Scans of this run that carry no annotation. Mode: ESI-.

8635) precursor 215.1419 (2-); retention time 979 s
60.6217/7.2;62.9401/4.8;69.5899/5.4;81.5965/4.9;103.8230/4.4;105.1177/4.5;116.9947/8.1;125.8726/100.0;126.8801/5.1;128.9955/9.7;153.1275/5.3;157.8622/29.7;159.0422/11.2;166.9923/24.4;167.0078/4.7;169.6263/4.9;182.8595/30.8;194.9876/47.7;195.0063/10.9;197.1179/7.3;218.1236/28.4;228.5738/4.8

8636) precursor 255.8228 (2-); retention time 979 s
219.8455/100.0

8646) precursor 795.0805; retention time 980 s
60.9404/25.6;60.9441/46.6;120.0676/18.4;213.0145/21.3;233.1966/20.4;675.2905/20.7;702.4903/21.4;795.0772/100.0

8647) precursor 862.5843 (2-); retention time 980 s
60.7652/16.7;60.7683/18.6;76.7916/10.0;139.0227/10.9;179.7485/9.7;213.0144/27.0;215.8873/24.8;215.9122/100.0;271.3533/11.6

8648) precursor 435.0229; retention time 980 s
152.9952/0.9;215.8998/5.1;327.0048/2.4;347.0114/2.0;354.9963/0.6;374.9921/0.8;395.0000/0.7;415.0191/2.3;435.0234/100.0

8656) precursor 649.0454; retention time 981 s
53.0496/1.0;60.9456/2.5;145.9007/1.0;175.0745/1.0;199.9898/1.1;213.0151/2.8;347.0119/1.9;367.0201/2.3;387.0250/1.8;434.0284/1.4;435.0238/19.5;580.0512/1.9;629.0448/1.7;649.0462/100.0

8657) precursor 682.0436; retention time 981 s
60.9428/9.6;143.0109/19.1;163.9647/5.3;213.0140/36.4;239.0116/5.1;453.0338/100.0;603.5723/4.7;650.0552/8.8;682.0435/41.9

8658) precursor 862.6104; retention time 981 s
60.9460/100.0;130.9366/34.8;213.0146/70.7;214.8184/32.3;346.4276/38.3;634.8804/36.4;702.5364/52.1;756.9165/40.1

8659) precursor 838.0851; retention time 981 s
60.9450/68.8;152.9940/29.9;211.1305/31.8;283.2621/42.0;301.7053/100.0;349.2711/27.1;350.9442/28.7;356.2644/28.0;488.1399/34.3;702.7305/47.8;838.0765/87.9

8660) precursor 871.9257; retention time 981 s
60.9398/26.5;60.9428/61.9;199.0864/25.6;237.0029/26.9;301.7039/58.1;543.4907/28.4;702.7416/30.8;702.8575/49.6;871.9180/100.0

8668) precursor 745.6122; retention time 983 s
60.9466/71.5;78.9577/46.4;109.9139/31.2;149.1270/38.5;152.9952/53.0;281.2482/100.0;282.2519/54.2;484.2910/38.7;702.9157/72.9

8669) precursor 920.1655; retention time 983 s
75.0425/21.4;95.1136/18.7;140.8862/22.1;166.1277/31.1;203.9908/23.3;218.9508/100.0;418.7690/21.3;920.1657/39.6

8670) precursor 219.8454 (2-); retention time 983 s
60.6240/0.7;129.8663/2.1;143.8982/1.2;158.8850/1.1;159.8932/1.6;160.8417/17.8;161.8560/0.8;184.8764/1.2;201.8348/2.3;201.8802/0.8;202.8871/1.5;218.0877/2.7;219.8455/100.0

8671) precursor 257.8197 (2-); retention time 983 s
219.8455/43.1;221.8424/100.0

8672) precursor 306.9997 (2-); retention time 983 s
60.6610/4.5;61.9138/2.2;65.1688/2.3;92.9951/2.3;96.9591/4.4;140.9951/3.1;142.6666/2.1;162.8384/3.4;168.5510/2.7;217.2568/15.1;218.9846/3.0;238.9931/3.3;240.9886/4.2;247.0005/4.1;258.9996/3.8;260.0395/2.5;265.1494/4.4;266.9863/7.2;278.9872/4.4;286.9915/27.6;307.0002/100.0;309.4079/2.6

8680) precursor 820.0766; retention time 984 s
174.2074/12.1;212.7551/14.3;303.3653/14.2;820.0743/100.0

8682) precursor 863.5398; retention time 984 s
105.0168/9.1;157.1616/9.3;213.0143/12.7;215.1981/16.6;215.2240/100.0;543.3224/7.8;746.5235/9.6

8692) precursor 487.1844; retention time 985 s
60.9452/15.8;73.0398/66.5;173.0569/6.7;250.2730/5.5;259.1064/100.0;426.9963/6.5;487.1828/60.6

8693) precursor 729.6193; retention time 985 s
60.9458/100.0;96.9595/35.8;157.0839/39.5;301.7101/63.2;409.4314/39.0;423.7935/40.3;490.9775/41.4;518.9770/40.1;633.2562/37.5;702.6177/54.9;702.7415/59.1

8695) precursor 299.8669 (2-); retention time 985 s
60.9505/7.1;68.9946/8.5;112.9849/24.5;219.8453/21.2;221.8426/45.6;246.8692/8.0;248.8667/17.6;260.8843/14.0;261.8929/44.8;261.9214/4.5;262.8817/23.0;263.8900/100.0;299.8652/4.6

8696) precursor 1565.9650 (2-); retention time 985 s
301.6562/100.0;710.5914/45.8;710.7353/48.6

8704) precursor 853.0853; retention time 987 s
213.0136/20.8;237.9038/9.9;269.9816/9.4;334.7867/9.3;504.3980/8.1;853.0891/100.0

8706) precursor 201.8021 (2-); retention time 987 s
159.8933/28.3;164.8357/100.0;166.8327/31.2;201.8019/84.1

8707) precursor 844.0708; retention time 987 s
60.9434/100.0;75.0828/36.8;301.7052/91.1;528.2025/45.7;702.3228/70.6;702.4498/42.7;795.2289/47.7

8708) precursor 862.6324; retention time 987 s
60.9425/97.5;178.8411/52.9;213.0154/76.0;690.3363/56.9;702.4647/100.0

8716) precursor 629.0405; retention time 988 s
60.9449/2.3;60.9481/1.2;94.8965/1.1;153.9232/1.3;203.2233/1.3;213.0139/1.3;213.7644/1.3;243.8692/1.4;416.0292/1.4;541.0353/1.5;609.0329/1.7;629.0396/100.0

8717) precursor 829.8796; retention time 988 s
59.8946/18.9;219.0762/100.0;219.0948/36.0;436.0414/21.9;829.8734/61.0

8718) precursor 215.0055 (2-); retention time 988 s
60.5915/8.1;99.9246/5.5;101.6716/4.1;116.9949/9.1;122.8934/6.1;125.8724/100.0;126.8807/9.1;128.6807/4.4;128.9954/12.9;136.8664/4.1;137.8589/4.5;157.8622/34.5;159.0427/10.6;164.9965/5.6;166.9917/28.0;182.8590/49.1;186.0337/4.5;194.9877/46.4;195.0070/12.0;197.1186/6.7;201.5138/4.3;219.0757/18.9

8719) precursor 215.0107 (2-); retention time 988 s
55.6020/6.2;57.5647/6.3;60.7616/14.2;60.7647/8.5;71.9538/5.4;76.0654/6.5;116.9954/10.3;125.8726/100.0;126.8803/7.3;128.9955/18.0;150.3877/6.6;153.1283/7.6;157.8629/30.8;159.0428/9.7;166.9926/25.6;182.8587/49.3;194.9876/54.9;195.0064/14.7;215.0144/39.4

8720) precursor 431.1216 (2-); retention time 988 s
60.7621/19.1;66.8144/8.1;73.0272/7.3;83.5782/6.3;118.9232/6.1;152.9957/8.7;156.7744/6.9;173.0582/47.0;199.0372/70.2;215.9302/73.3;231.0075/14.0;231.0749/100.0;370.9932/15.1;390.9928/25.6;411.0044/29.5;431.1208/17.0;435.0090/6.5;440.5726/6.7

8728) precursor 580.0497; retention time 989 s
60.9138/0.8;143.1029/0.6;218.1201/2.4;302.2592/0.7;322.7495/0.6;347.0305/0.7;367.0358/9.4;491.0471/1.4;504.7730/0.8;540.0526/0.7;559.0362/2.3;560.0439/1.9;580.0503/100.0

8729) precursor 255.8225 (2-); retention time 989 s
219.8455/100.0

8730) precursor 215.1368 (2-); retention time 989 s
125.8725/100.0;126.8805/7.4;128.9951/8.9;153.1284/5.8;157.8622/28.1;159.0419/4.9;166.9923/20.4;170.8710/6.1;182.8594/29.9;194.9875/29.2;195.0068/8.6;197.1185/5.5;219.0762/14.2

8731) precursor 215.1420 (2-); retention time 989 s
60.9429/7.8;60.9462/7.4;116.9944/4.2;125.8724/100.0;126.8802/6.1;128.9952/6.4;153.1280/5.9;157.8622/22.5;159.0418/5.0;166.9919/20.8;170.8701/8.8;175.0006/4.5;182.8597/32.2;194.9870/33.1;195.0058/8.3;197.1181/4.8

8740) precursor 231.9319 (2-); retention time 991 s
60.7669/7.3;84.9378/22.9;85.9454/7.3;99.9249/100.0;100.9326/36.3;113.9405/6.4;115.9199/62.8;116.9277/47.2;127.8694/29.8;129.9356/27.6;141.9354/7.2;142.9436/27.2;143.9514/42.7;144.9229/24.1;147.9462/11.4;157.9305/12.0;159.8595/8.9;175.9415/89.1;186.9343/44.1;187.9416/59.6;215.9137/26.3;218.9240/12.3

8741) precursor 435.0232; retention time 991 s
80.0418/0.5;152.9951/1.4;215.2722/1.2;240.2177/0.6;324.8587/0.9;327.0082/2.9;347.0111/2.2;367.0188/0.8;374.9895/1.0;395.0032/1.0;415.0134/2.1;435.0236/100.0

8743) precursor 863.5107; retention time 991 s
213.0140/26.8;216.9825/100.0;283.0707/15.3

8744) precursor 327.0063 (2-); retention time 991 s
60.6774/4.7;82.4588/1.8;127.0657/1.6;146.9398/1.7;203.0926/1.6;211.0863/1.8;216.9715/12.5;239.0151/1.9;240.9899/2.4;266.9884/1.9;286.9908/11.0;301.6593/1.7;307.0022/24.6;327.0057/100.0;337.6991/1.8

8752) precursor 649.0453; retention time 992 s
60.9437/2.2;60.9466/1.6;66.0285/1.2;76.0028/1.1;120.0337/1.1;148.9410/1.1;213.0133/2.7;287.8147/1.2;309.0371/1.1;316.8488/1.2;347.0121/2.7;367.0184/1.6;387.0243/1.7;435.0231/19.1;521.0178/2.1;580.0483/2.6;629.0410/3.0;649.0464/100.0

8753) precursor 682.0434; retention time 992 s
60.9433/7.7;60.9468/5.9;143.0108/21.5;172.9040/4.2;213.0143/32.7;239.0115/6.9;405.8150/4.4;405.8746/4.9;424.7786/4.4;453.0341/100.0;650.0505/7.7;682.0425/47.3

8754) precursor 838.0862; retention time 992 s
67.0720/10.3;152.9957/12.9;215.2276/100.0;215.2535/38.4;838.0801/34.5

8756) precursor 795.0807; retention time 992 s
58.0767/31.4;60.9394/25.0;60.9423/42.7;78.9587/26.3;586.6276/32.9;604.9781/27.9;702.5317/60.0;740.1661/27.8;795.0744/100.0

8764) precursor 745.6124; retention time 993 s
152.9951/32.2;215.8328/27.9;218.9581/100.0;281.2500/70.9;544.5057/28.4

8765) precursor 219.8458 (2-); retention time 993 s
60.9465/1.1;129.8667/2.1;158.8856/0.7;159.8930/1.4;160.8416/14.4;184.8764/1.3;201.8345/2.7;201.8801/0.9;202.8873/1.0;219.8456/100.0

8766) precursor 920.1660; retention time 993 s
77.3431/12.6;103.4743/15.3;137.7007/13.2;217.2619/100.0;233.3366/12.4;920.1653/33.2

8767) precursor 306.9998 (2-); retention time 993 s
57.8530/2.2;60.8517/7.5;72.6799/2.6;74.1916/2.4;81.8155/2.2;96.9593/4.7;100.6186/2.2;112.6903/2.4;125.1534/3.1;164.1815/2.6;215.3094/10.4;215.3359/20.5;240.9908/6.5;265.1489/3.8;266.9885/7.9;286.9908/27.1;307.0001/100.0

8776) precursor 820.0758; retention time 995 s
60.9407/12.4;60.9438/7.5;105.8584/5.3;119.0679/5.6;170.0214/6.7;245.9376/5.6;276.1648/5.0;614.3383/6.2;670.0490/5.8;788.5290/6.9;790.5598/5.8;820.0771/100.0

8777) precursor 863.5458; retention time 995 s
169.1079/38.2;213.0134/100.0;367.0168/50.0;410.3684/41.4;435.0222/53.7

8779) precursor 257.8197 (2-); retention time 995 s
215.7247/7.9;219.8455/47.5;221.8424/100.0

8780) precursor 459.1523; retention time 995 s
245.0909/100.0;245.1191/5.9;439.0020/4.0;459.1508/23.6

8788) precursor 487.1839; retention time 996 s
60.9451/14.4;73.0397/74.0;85.0399/8.2;123.8577/4.9;143.9660/5.9;173.0580/10.5;259.1068/100.0;301.7033/18.6;350.6757/5.5;406.9971/5.3;446.9943/6.4;487.1851/54.3

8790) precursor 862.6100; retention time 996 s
158.9643/17.8;213.0145/31.8;218.9752/100.0;219.7620/19.9;435.0219/22.8

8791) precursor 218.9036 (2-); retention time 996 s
51.6350/9.0;52.0402/8.9;60.9456/24.6;132.9903/19.3;135.8096/11.0;142.8973/14.0;142.9921/13.8;157.8859/15.0;158.8922/17.1;159.8934/11.5;160.8415/100.0;170.9878/36.2;174.9899/72.4;175.0371/18.1;178.9924/47.2;190.9921/23.0;198.9825/43.7;199.0008/55.5

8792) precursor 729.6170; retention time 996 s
60.9413/100.0;66.0579/29.8;78.9582/51.6;117.9435/33.6;136.1228/34.6;138.1141/33.3;140.1075/45.1;197.2457/36.0;300.0327/40.4;365.2112/41.7;702.0303/53.6

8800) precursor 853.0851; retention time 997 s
213.0147/13.0;364.0929/10.1;468.3796/8.9;625.5349/9.4;853.0909/100.0

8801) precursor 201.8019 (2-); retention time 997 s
159.8933/30.8;164.8357/100.0;166.8327/33.1;201.8019/85.2

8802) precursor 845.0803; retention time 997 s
78.9080/30.3;202.9181/28.0;235.1140/31.0;243.1621/27.8;244.7262/34.1;313.9566/30.5;350.8515/32.5;845.0731/100.0

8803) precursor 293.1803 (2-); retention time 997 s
60.5949/2.0;96.9592/49.5;218.9710/6.4;252.9905/3.9;272.9991/3.5;293.1797/100.0

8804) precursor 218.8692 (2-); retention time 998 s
60.5951/9.2;61.9873/16.9;104.8199/10.3;129.8663/10.8;132.9901/18.4;142.8978/12.0;154.9920/12.3;158.8931/17.7;159.8934/15.2;160.8417/100.0;163.5566/8.7;170.9872/28.6;172.8840/12.2;174.9898/65.8;175.0372/19.0;178.9925/38.8;186.8887/10.7;190.9929/26.0;198.9825/45.2;198.9996/47.3;199.0171/12.3;201.8346/15.4

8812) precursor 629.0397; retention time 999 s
155.8018/1.3;157.0842/1.5;186.9413/1.2;218.8967/6.1;299.2670/1.2;373.1078/1.1;395.8594/1.6;459.7472/1.3;481.0033/1.3;484.5498/1.6;520.0168/1.3;609.0228/2.3;629.0394/100.0

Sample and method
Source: Danio rerio
Mass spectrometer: Thermo Q Exactive HF-X Orbitrap
Study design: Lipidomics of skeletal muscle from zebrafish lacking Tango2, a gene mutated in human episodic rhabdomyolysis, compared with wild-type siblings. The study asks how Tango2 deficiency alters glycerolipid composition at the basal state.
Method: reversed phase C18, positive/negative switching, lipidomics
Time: 4 weeks
Genotype: tango2 mutant
Material: muscle
Sample: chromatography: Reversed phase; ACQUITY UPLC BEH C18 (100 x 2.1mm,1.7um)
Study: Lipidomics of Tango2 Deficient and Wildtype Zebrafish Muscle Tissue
